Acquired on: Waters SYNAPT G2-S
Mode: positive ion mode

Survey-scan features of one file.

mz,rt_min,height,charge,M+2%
190.141,9.07,6.8e2,-,-
217.101,9.07,4.8e2,-,-
375.210,9.07,4.4e2,-,-
351.109,9.09,1.0e3,-,-
247.036,9.09,7.9e2,-,-
366.152,9.09,6.5e2,-,-
150.025,9.09,6.4e2,-,-
167.034,9.09,5.1e2,-,-
489.200,9.09,4.8e2,-,-
300.082,9.09,4.7e2,-,-
320.147,9.09,4.3e2,-,-
103.074,9.09,4.2e2,-,-
326.099,9.11,9.0e2,-,-
448.129,9.11,7.5e2,-,-
319.076,9.11,6.3e2,-,-
193.050,9.11,5.9e2,-,-
372.109,9.11,5.8e2,-,-
374.137,9.11,5.5e2,-,-
507.272,9.11,4.9e2,-,-
232.094,9.11,4.8e2,-,-
349.323,9.11,4.4e2,-,-
474.130,9.12,1.0e3,-,-
388.077,9.12,7.7e2,-,-
365.105,9.12,6.0e2,-,-
163.040,9.12,5.9e2,-,-
404.147,9.12,5.7e2,-,-
429.198,9.12,5.7e2,-,-
304.118,9.12,5.4e2,-,-
545.170,9.12,4.8e2,-,-
398.119,9.12,4.5e2,-,-
355.092,9.14,7.4e2,-,-
306.055,9.14,7.0e2,-,-
291.064,9.14,6.8e2,-,-
486.111,9.14,6.8e2,-,-
723.648,9.14,5.0e2,-,-
415.032,9.14,5.0e2,-,-
314.137,9.14,4.2e2,-,-
116.069,9.14,4.0e2,-,-
475.127,9.17,7.2e2,-,-
658.500,9.19,5.2e2,-,-
